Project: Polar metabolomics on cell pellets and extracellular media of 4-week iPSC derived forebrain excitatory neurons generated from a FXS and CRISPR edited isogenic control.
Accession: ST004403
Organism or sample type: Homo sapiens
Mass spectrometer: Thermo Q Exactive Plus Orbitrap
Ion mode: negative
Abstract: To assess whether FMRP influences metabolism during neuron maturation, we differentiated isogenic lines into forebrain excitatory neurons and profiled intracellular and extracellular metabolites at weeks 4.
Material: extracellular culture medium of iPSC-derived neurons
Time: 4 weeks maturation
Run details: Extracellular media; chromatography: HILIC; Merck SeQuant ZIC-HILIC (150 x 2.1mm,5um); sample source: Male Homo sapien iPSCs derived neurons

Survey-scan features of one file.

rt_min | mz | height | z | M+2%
3.74 | 263.078 | 1.7e5 | - | -
3.74 | 158.081 | 1.1e5 | - | -
3.76 | 224.104 | 3.8e5 | - | -
3.76 | 121.028 | 3.3e5 | - | -
3.76 | 138.055 | 1.7e5 | - | -
3.79 | 166.050 | 3.9e5 | - | -
3.81 | 94.003 | 9.2e5 | - | -
3.81 | 76.003 | 6.7e5 | - | -
3.81 | 76.987 | 6.5e5 | - | -
3.81 | 115.014 | 4.8e5 | - | -
3.81 | 104.024 | 4.1e5 | - | -
3.81 | 100.998 | 3.6e5 | - | -
3.81 | 144.066 | 3.3e5 | - | -
3.81 | 158.054 | 2.5e5 | - | -
3.81 | 126.055 | 1.6e5 | - | -
3.81 | 93.027 | 1.5e5 | - | -
3.81 | 148.070 | 1.2e5 | - | -
3.81 | 123.038 | 1.1e5 | - | -
3.81 | 167.045 | 1.1e5 | - | -
3.84 | 225.089 | 6.7e5 | - | -
3.84 | 228.089 | 5.5e5 | - | -
3.84 | 237.089 | 3.8e5 | - | -
3.84 | 239.105 | 3.7e5 | - | -
3.84 | 243.100 | 3.2e5 | - | -
3.84 | 223.074 | 2.7e5 | - | -
3.84 | 252.100 | 2.6e5 | - | -
3.84 | 242.105 | 2.5e5 | - | -
3.84 | 180.041 | 1.8e5 | - | -
3.84 | 220.084 | 1.6e5 | - | -
3.84 | 257.079 | 1.5e5 | - | -
3.84 | 226.110 | 1.4e5 | - | -
3.84 | 195.067 | 1.3e5 | - | -
3.84 | 255.089 | 1.2e5 | - | -
3.84 | 176.065 | 1.2e5 | - | -
3.84 | 110.071 | 1.1e5 | - | -
3.86 | 204.066 | 2.2e5 | - | -
3.91 | 136.990 | 2.7e5 | - | -
3.91 | 179.034 | 1.4e5 | - | -
3.93 | 90.008 | 6.6e5 | - | -
3.93 | 114.018 | 5.3e5 | - | -
3.93 | 165.077 | 3.3e5 | - | -
3.93 | 117.020 | 2.5e5 | - | -
3.96 | 100.984 | 1.5e5 | - | -
3.96 | 80.010 | 1.1e5 | - | -
3.98 | 228.932 | 1.6e5 | - | -
4.00 | 94.003 | 3.6e5 | - | -
4.00 | 225.089 | 3.5e5 | - | -
4.00 | 76.003 | 2.8e5 | - | -
4.00 | 162.959 | 2.4e5 | - | -
4.00 | 237.089 | 2.0e5 | - | -
4.00 | 151.062 | 1.8e5 | - | -
4.00 | 230.105 | 1.6e5 | - | -
4.00 | 226.073 | 1.4e5 | - | -
4.00 | 141.030 | 1.3e5 | - | -
4.00 | 160.070 | 1.2e5 | - | -
4.05 | 121.028 | 3.4e5 | - | -
4.05 | 91.039 | 1.3e5 | - | -
4.10 | 103.039 | 7.1e5 | - | -
4.10 | 101.060 | 6.4e5 | - | -
4.20 | 116.024 | 1.1e6 | - | -
4.20 | 173.082 | 1.1e6 | 1 | -
4.20 | 160.051 | 1.1e6 | - | -
4.20 | 213.089 | 1.0e6 | - | -
4.20 | 202.073 | 1.0e6 | - | -
4.20 | 137.035 | 1.0e6 | - | -
4.20 | 125.035 | 1.0e6 | - | -
4.20 | 108.055 | 9.8e5 | - | -
4.20 | 94.003 | 9.7e5 | - | -
4.20 | 96.055 | 9.7e5 | - | -
4.20 | 161.046 | 9.6e5 | - | -
4.20 | 111.019 | 9.4e5 | - | -
4.20 | 119.024 | 9.3e5 | - | -
4.20 | 158.046 | 9.2e5 | - | -
4.20 | 210.078 | 8.7e5 | - | -
4.20 | 97.039 | 8.5e5 | - | -
4.20 | 117.020 | 8.3e5 | - | -
4.20 | 225.089 | 8.2e5 | 1 | 12
4.20 | 134.071 | 8.1e5 | - | -
4.20 | 184.062 | 8.1e5 | - | -
4.20 | 123.019 | 8.1e5 | - | -
4.20 | 87.007 | 8.0e5 | - | -
4.20 | 152.046 | 7.9e5 | - | -
4.20 | 183.067 | 7.8e5 | - | -
4.20 | 190.073 | 7.7e5 | - | -
4.20 | 150.030 | 7.7e5 | - | -
4.20 | 76.003 | 7.5e5 | - | -
4.20 | 138.030 | 7.5e5 | - | -
4.20 | 200.094 | 7.3e5 | - | -
4.20 | 76.987 | 7.3e5 | - | -
4.20 | 120.019 | 7.2e5 | - | -
4.20 | 214.073 | 7.1e5 | - | -
4.20 | 161.082 | 7.1e5 | - | -
4.20 | 164.046 | 7.0e5 | - | -
4.20 | 185.083 | 7.0e5 | - | -
4.20 | 135.055 | 6.9e5 | - | -
4.20 | 135.030 | 6.9e5 | - | -
4.20 | 164.082 | 6.8e5 | - | -
4.20 | 96.008 | 6.8e5 | - | -
4.20 | 165.077 | 6.7e5 | - | -
4.20 | 174.066 | 6.6e5 | - | -
